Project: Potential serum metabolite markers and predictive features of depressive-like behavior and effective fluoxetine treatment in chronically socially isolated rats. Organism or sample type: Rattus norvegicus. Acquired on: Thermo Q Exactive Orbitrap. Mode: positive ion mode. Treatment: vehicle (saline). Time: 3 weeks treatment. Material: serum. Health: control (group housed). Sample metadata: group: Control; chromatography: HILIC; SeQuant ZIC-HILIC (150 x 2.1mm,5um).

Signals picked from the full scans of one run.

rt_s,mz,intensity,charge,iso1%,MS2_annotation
21,83.060,5.0e7,1,5,
53,429.372,2.8e7,1,34,
53,447.382,2.6e6,1,34,C29H51O3+
53,722.606,2.3e6,-,-,
53,671.574,1.8e6,-,-,
56,369.351,2.3e7,1,29,C27H45+
56,228.195,6.1e6,1,12,
56,301.215,4.2e6,-,-,
56,367.335,3.0e6,1,26,
56,118.065,2.5e6,1,9,
56,303.231,2.1e6,-,-,
56,295.226,2.1e6,-,-,
59,512.414,1.7e6,-,-,
62,83.060,1.5e8,1,5,
62,300.201,8.2e6,-,-,
62,195.122,7.1e6,-,-,
62,344.227,5.9e6,-,-,C14H34NO8+
62,146.060,4.2e6,-,-,C9H8NO+
62,100.075,3.8e6,-,-,
62,251.084,2.5e6,-,-,C12H15N2O2S+
62,60.045,1.8e6,-,-,
66,83.060,8.2e7,1,8,
66,210.148,3.6e6,-,-,C12H20NO2+
69,240.078,3.7e7,1,13,C12H15ClNO2+
69,254.093,3.1e7,1,14,
69,205.041,1.2e7,-,-,C12H10ClO+
69,223.051,1.1e7,1,13,
69,152.107,1.1e7,-,-,C9H14NO+
69,177.046,5.9e6,-,-,C11H10Cl+
69,207.038,3.9e6,1,13,
69,179.043,1.9e6,1,11,
76,251.084,1.8e6,-,-,C12H15N2O2S+
79,202.086,5.0e6,-,-,
79,146.060,2.6e6,-,-,
83,240.078,1.3e8,1,13,
83,223.051,1.2e7,1,12,
83,205.041,5.0e6,-,-,
83,177.046,4.0e6,1,12,
83,210.112,2.6e6,-,-,C11H16NO3+
90,239.148,6.0e6,-,-,
90,256.175,2.9e6,-,-,
90,265.063,2.9e6,-,-,C12H13N2O3S+
93,123.055,3.9e7,1,7,C6H7N2O+
93,118.065,1.3e7,-,-,
93,146.060,7.3e6,1,10,
93,300.201,6.5e6,-,-,
93,344.227,6.1e6,-,-,
93,249.069,5.8e6,-,-,C12H13N2O2S+
93,283.174,3.5e6,-,-,
93,174.055,3.4e6,-,-,
93,100.075,2.9e6,1,6,
93,124.039,2.1e6,-,-,
93,281.058,1.7e6,-,-,
96,83.060,8.2e7,-,-,
96,426.320,1.1e7,-,-,
96,388.253,5.2e6,1,17,
96,251.084,4.1e6,-,-,C12H15N2O2S+
96,162.055,4.1e6,-,-,
96,355.262,3.1e6,-,-,
96,206.138,3.0e6,-,-,
99,331.041,3.6e6,-,-,
106,220.117,1.6e7,1,9,pantothenic acid; C9H17NO5 [M+H]+
106,432.279,3.0e6,1,21,
106,139.050,2.5e6,-,-,C6H7N2O2+
109,153.065,6.3e7,1,8,
109,177.065,2.9e7,1,10,
109,386.135,1.6e7,1,18,
109,154.049,1.2e7,1,8,C7H8NO3+
109,81.045,6.3e6,-,-,
109,136.039,3.6e6,-,-,C7H6NO2+
112,144.982,2.7e6,-,-,
112,476.305,2.6e6,1,22,
116,83.060,7.8e7,1,0,
119,226.089,1.8e6,-,-,
122,185.128,4.3e6,1,9,C9H17N2O2+
125,649.474,9.2e6,1,47,
125,224.074,3.4e6,1,7,
125,520.331,2.0e6,1,25,
129,189.046,2.8e6,1,12,C12H10Cl+
129,165.010,2.4e6,1,11,
129,151.061,2.2e6,1,10,
132,224.083,4.2e8,1,13,C12H15ClNO+
132,207.057,1.0e8,1,13,C12H12ClO+
132,83.060,9.3e7,1,5,
132,125.015,4.0e7,1,7,C7H6Cl+
132,166.041,3.9e7,1,10,C9H9ClN+
132,179.062,2.5e7,1,11,C11H12Cl+
132,206.073,5.8e6,1,12,
132,163.030,3.1e6,1,12,C10H8Cl+
132,225.081,1.7e6,-,-,
135,254.093,8.1e6,1,13,C13H17ClNO2+
145,83.060,7.5e7,-,-,
148,267.115,5.1e6,1,13,
155,81.045,4.7e6,-,-,
158,100.075,2.4e6,-,-,
162,150.058,1.6e7,1,5,
162,251.120,4.1e6,1,14,C13H19N2OS+
165,402.130,1.8e7,1,19,
165,86.060,3.7e6,1,8,
165,649.474,3.6e6,1,47,
168,170.081,2.4e6,1,8,C8H12NO3+
172,83.060,7.8e7,-,-,
172,144.982,3.6e6,1,4,
172,400.115,2.5e6,1,20,
175,184.060,8.5e6,1,8,
175,217.118,6.8e6,1,10,C9H17N2O4+
175,130.050,4.5e6,-,-,
175,195.112,3.2e6,1,10,C10H15N2O2+
175,166.049,1.8e6,-,-,
178,162.058,7.5e7,1,6,C6H12NO2S+
178,81.045,6.7e6,1,4,
181,317.061,3.7e6,-,-,
181,162.055,1.9e6,-,-,
191,238.099,9.8e8,1,14,Ketamine; C13H16ClNO [M+H]+
191,207.057,3.8e7,1,12,C12H12ClO+
191,125.015,3.7e7,1,7,
191,166.041,3.6e7,1,8,C9H9ClN+
191,179.062,1.6e7,1,13,C11H12Cl+
191,220.088,1.4e7,1,14,C13H15ClN+
191,239.097,4.5e6,-,-,
191,163.030,3.2e6,1,11,C10H8Cl+
191,332.330,2.7e6,-,-,C23H42N+
191,189.046,2.6e6,1,9,C12H10Cl+
191,152.026,2.6e6,1,10,
191,165.010,2.4e6,1,8,
191,165.046,1.8e6,-,-,
191,128.062,1.7e6,1,10,
191,241.093,1.7e6,-,-,
194,83.060,8.6e7,1,0,
194,238.089,6.3e6,1,10,
194,304.299,4.1e6,-,-,C21H38N [M]+
198,81.045,4.8e6,-,-,
198,84.064,3.9e6,-,-,
204,240.078,1.5e7,1,12,
204,102.066,1.5e7,-,-,
207,298.346,7.7e6,1,21,C20H44N+
210,61.040,5.3e8,1,0,
210,121.072,1.6e7,-,-,C2H9N4O2+
210,62.043,7.7e6,-,-,
210,62.037,5.1e6,-,-,
210,100.075,2.4e6,-,-,
214,61.040,5.0e8,1,0,
214,102.066,9.3e7,1,0,
214,103.069,3.2e6,1,7,
214,189.046,1.9e6,-,-,C12H10Cl+
217,224.083,2.4e8,1,13,C12H15ClNO+
217,207.057,6.2e7,1,13,C12H12ClO+
217,166.041,2.6e7,1,9,C9H9ClN+
217,125.015,2.6e7,1,7,C7H6Cl+
217,179.062,1.6e7,1,11,C11H12Cl+
217,206.073,3.3e6,1,15,
217,163.031,2.1e6,1,10,
220,286.310,1.6e7,1,19,
220,242.283,1.7e6,-,-,
223,214.252,3.9e6,-,-,
223,84.064,3.8e6,1,2,
223,100.075,1.9e6,-,-,
227,258.278,1.6e8,1,17,
230,83.060,9.8e7,1,0,
230,148.042,7.0e6,1,7,C5H10NO2S+
230,228.268,6.6e6,1,16,C15H34N+
230,144.982,5.7e6,-,-,
230,146.980,2.6e6,1,4,
233,221.110,8.7e8,1,12,
233,230.247,1.8e8,1,16,
233,459.487,9.2e6,-,-,
233,450.350,7.7e6,-,-,
233,222.109,4.0e6,-,-,
233,504.208,3.6e6,-,-,
233,254.093,2.5e6,1,18,C13H17ClNO2+
233,477.190,2.2e6,-,-,
237,200.237,1.7e7,-,-,C13H30N+
240,133.061,3.2e6,-,-,
243,238.109,3.5e6,-,-,
243,238.083,1.8e6,-,-,
246,238.099,7.8e8,1,14,Ketamine; C13H16ClNO [M+H]+
246,207.057,3.1e7,1,12,C12H12ClO+
246,166.041,2.9e7,1,10,C9H9ClN+
246,125.015,2.8e7,1,7,C7H6Cl+
246,179.062,1.4e7,1,12,C11H12Cl+
246,220.088,1.1e7,1,15,C13H15ClN+
246,81.045,7.0e6,-,-,C4H5N2+
246,84.064,4.3e6,-,-,
246,239.097,3.5e6,-,-,
246,163.030,2.3e6,1,9,C10H8Cl+
246,152.026,1.9e6,1,13,
246,165.010,1.7e6,1,10,
246,189.046,1.7e6,1,12,C12H10Cl+
250,144.982,5.0e6,1,5,
253,330.336,8.9e6,1,21,C20H44NO2+
253,374.361,3.7e6,1,20,
253,95.060,2.9e6,-,-,
256,83.060,8.5e7,-,-,
256,346.331,8.6e6,1,21,
259,302.305,2.1e7,1,19,
263,253.100,2.8e7,1,12,C12H17N2O2S+
266,83.060,7.7e7,1,5,
266,318.299,3.4e7,1,20,
266,81.045,5.7e6,-,-,C4H5N2+
266,362.325,4.2e6,1,22,C20H44NO4+
270,274.273,7.3e7,1,18,
270,61.040,6.6e6,-,-,
276,83.060,4.9e7,-,-,
276,290.268,3.6e6,1,15,
279,134.060,2.2e7,1,9,
279,246.242,1.3e7,1,15,C14H32NO2+
279,61.040,4.6e6,-,-,
283,237.105,1.1e7,1,12,
289,139.050,9.6e6,1,6,Urocanic acid; C6H6N2O2 [M+H]+
293,262.237,8.7e6,1,14,C14H32NO3+
299,218.211,1.5e7,1,13,
303,83.060,5.8e7,-,-,
303,61.040,4.0e6,-,-,
303,334.237,2.8e6,1,21,
303,144.138,1.8e6,1,8,
313,189.087,2.8e6,1,8,
316,148.042,1.9e6,-,-,C5H10NO2S+
333,81.045,5.4e6,1,5,
336,100.075,2.8e6,-,-,
340,242.011,3.6e6,1,8,C9H8NO5S+
340,448.341,2.4e6,1,31,C27H46NO4+
346,163.086,1.7e7,1,9,
346,426.357,7.3e6,1,26,CAR 18:1; C25H47NO4 [M+H]+
346,146.060,4.3e6,1,9,
346,428.373,3.4e6,1,27,
346,182.154,2.5e6,1,13,C11H20NO+
350,328.138,7.7e6,1,16,C15H22NO7+
350,424.341,5.4e6,1,25,C25H46NO4+
353,400.341,1.2e7,1,25,C23H46NO4+
353,398.325,1.8e6,1,26,C23H44NO4+
356,81.045,6.7e6,-,-,
360,253.100,1.5e8,1,12,C12H17N2O2S+
360,83.060,1.0e8,1,5,
360,95.060,3.2e6,-,-,
360,144.982,2.6e6,-,-,
363,372.310,4.9e6,1,21,CAR 14:0; C21H41NO4 [M+H]+
366,294.154,2.5e7,1,13,
370,81.045,7.1e6,-,-,
370,344.278,3.1e6,1,19,
370,104.107,2.0e6,-,-,C5H14NO [M]+
370,301.171,1.7e6,1,8,
376,252.078,3.6e7,1,14,
376,132.102,1.7e6,-,-,
386,209.072,5.0e6,1,12,C12H14ClO+
390,254.093,3.5e7,-,-,C13H17ClNO2+
390,256.090,1.1e7,1,14,
390,226.099,4.3e6,1,13,
393,238.062,1.8e7,1,12,C12H13ClNO2+
393,193.041,4.8e6,1,11,C11H10ClO+
393,221.036,3.3e6,1,11,C12H10ClO2+
396,166.072,9.0e6,1,6,
400,240.078,2.3e8,1,13,
400,195.057,1.9e7,1,11,C11H12ClO+
400,177.046,1.3e7,1,12,C11H10Cl+
400,205.041,1.0e7,1,14,C12H10ClO+
400,223.051,7.2e6,1,12,
400,151.031,5.2e6,1,8,C9H8Cl+
400,166.041,5.0e6,1,8,C9H9ClN+
400,125.015,4.9e6,1,7,C7H6Cl+
400,222.067,3.8e6,1,11,C12H13ClNO+
400,142.077,3.0e6,1,13,
400,163.030,2.7e6,1,11,C10H8Cl+
400,138.994,2.7e6,1,8,
400,115.054,2.3e6,1,10,
400,141.070,2.1e6,1,11,
403,83.060,1.7e8,1,5,
403,300.289,6.4e6,1,17,
403,100.075,5.6e6,-,-,
403,282.278,3.2e6,-,-,
403,144.982,3.1e6,-,-,
403,457.183,2.0e6,-,-,
406,156.138,7.6e6,1,9,
406,132.102,2.1e6,-,-,C6H14NO2+
416,280.138,6.2e6,1,13,C11H22NO7+
416,340.102,2.6e6,1,17,C15H18NO8+
419,83.060,2.0e8,1,0,
419,84.063,9.3e6,1,2,
419,61.040,6.4e6,-,-,
419,166.041,4.3e6,-,-,C9H9ClN+
419,260.185,3.1e6,1,14,
419,768.551,1.8e6,1,39,
419,236.083,1.8e6,1,14,C13H15ClNO+
423,242.093,1.3e7,1,13,C12H17ClNO2+
423,207.057,2.5e6,1,13,
426,744.551,1.9e6,1,47,
429,192.159,3.6e6,1,10,Triisopropanolamine; C9H21NO3 [M+H]+
433,246.169,5.4e7,1,13,
433,279.169,2.9e6,-,-,
436,142.122,1.0e7,1,8,C8H16NO+
436,84.064,7.7e6,-,-,
436,267.115,3.6e6,1,15,
436,312.110,2.6e6,1,11,C11H22NO7S+
436,518.316,2.5e6,2,49,
439,116.107,1.8e7,-,-,C6H14NO+
443,132.102,3.3e6,-,-,C6H14NO2+
443,245.185,3.2e6,1,12,
446,173.092,2.3e6,1,7,
446,60.045,2.1e6,1,4,
446,104.107,2.0e6,-,-,
449,232.154,1.3e8,1,12,C11H22NO4+
449,540.329,4.2e6,2,48,
449,144.982,2.3e6,-,-,
453,83.060,1.5e8,1,6,
456,112.050,2.9e6,-,-,
459,86.096,2.7e6,1,6,C5H12N+
459,173.092,2.1e6,1,8,
462,100.075,1.3e7,1,6,C5H10NO+
462,202.107,7.9e6,-,-,C9H16NO4+
462,132.102,4.5e6,-,-,C6H14NO2+
462,269.095,4.2e6,-,-,C12H17N2O3S+
466,100.075,1.2e7,1,6,C5H10NO+
466,562.342,4.0e6,2,50,
469,226.081,3.9e6,1,9,C9H12N3O4+
472,466.328,5.7e6,-,-,
472,231.170,2.0e6,-,-,
472,462.297,1.8e6,-,-,
476,218.138,2.6e8,1,11,
476,160.133,7.1e6,-,-,
476,438.297,4.3e6,-,-,
476,584.355,3.7e6,2,56,
479,83.060,1.7e8,-,-,C4H7N2+
479,482.323,2.0e7,1,24,
479,502.292,1.3e7,1,26,
479,338.086,8.1e6,1,15,
479,104.107,3.2e6,-,-,C5H14NO [M]+
479,229.154,3.0e6,-,-,C11H21N2O3+
479,343.295,2.7e6,1,20,Lauramidopropyl betaine; C19H38N2O3 [M+H]+
482,478.292,1.6e7,1,25,C23H45NO7P+
482,207.112,1.4e7,-,-,C11H15N2O2+
482,480.308,7.8e6,1,26,
482,601.333,1.9e6,1,28,
482,583.323,1.7e6,-,-,
486,454.292,2.2e7,1,22,
486,132.102,8.0e6,-,-,C6H14NO2+
486,60.045,1.7e6,-,-,
489,173.128,6.9e7,1,9,C8H17N2O2+
489,167.092,1.3e7,-,-,C7H11N4O+
489,72.081,1.2e7,-,-,
489,81.045,7.2e6,-,-,C4H5N2+
489,606.368,4.0e6,2,55,
489,120.081,3.3e6,-,-,C8H10N+
489,95.060,2.9e6,-,-,C5H7N2+
489,144.982,2.0e6,-,-,
489,118.086,1.9e6,-,-,
489,182.985,1.8e6,1,4,
492,830.567,1.3e7,1,50,
492,834.598,1.2e7,1,47,C48H85NO8P+
492,832.581,5.5e6,1,42,
496,810.599,1.3e8,1,50,PC 38:4; C46H84NO8P [M+H]+
496,782.568,8.8e7,1,49,
496,808.583,4.6e7,1,45,
496,806.568,3.7e7,1,47,C46H81NO8P+
496,836.613,9.7e6,1,48,
496,796.583,6.9e6,-,-,C45H83NO8P+
496,794.603,3.2e6,1,47,
496,780.552,2.8e6,1,49,
496,824.613,1.8e6,-,-,
499,784.581,4.2e7,1,42,
499,826.593,4.4e6,1,51,
499,768.588,3.9e6,1,46,
499,824.577,2.0e6,1,51,
499,822.562,1.8e6,1,53,
503,758.568,1.7e8,1,47,PC 34:2; C42H80NO8P [M+H]+
503,786.599,6.9e7,1,47,PC 36:2; C44H84NO8P [M+H]+
503,76.076,1.1e7,1,3,
503,772.583,5.3e6,1,48,C43H82NO8P [M+H]+
503,798.562,4.6e6,1,49,
503,756.551,4.0e6,1,41,
506,104.107,5.6e8,1,5,
506,120.081,3.3e8,1,9,C8H10N+
506,176.113,6.1e7,-,-,
506,129.104,4.6e7,-,-,
506,167.089,3.7e7,1,3,
506,118.065,1.9e7,1,8,
506,732.552,8.5e6,1,46,
506,166.085,6.2e6,-,-,Phenylalanine; C9H11NO2 [M+H]+
506,744.552,4.8e6,1,49,
506,175.110,4.8e6,-,-,
506,730.536,3.7e6,1,49,
506,128.101,3.0e6,1,7,
506,861.666,2.8e6,-,-,
506,746.566,2.7e6,1,41,
506,190.086,1.8e6,-,-,
509,105.110,4.2e7,1,2,
509,734.567,1.8e7,1,40,
509,774.562,1.4e7,1,46,
509,802.593,4.7e6,1,43,
509,104.110,4.7e6,-,-,
509,104.110,4.3e6,-,-,
509,104.103,4.1e6,-,-,
509,60.081,3.2e6,-,-,
509,800.576,2.7e6,1,51,
509,746.603,2.7e6,1,48,
509,61.040,2.4e6,-,-,
509,706.536,2.0e6,-,-,
513,83.060,1.4e8,-,-,C4H7N2+
513,86.096,7.1e6,-,-,C5H12N+
513,814.557,2.7e6,1,50,C44H81NO10P+
513,204.119,2.5e6,1,15,
513,720.587,2.2e6,1,49,
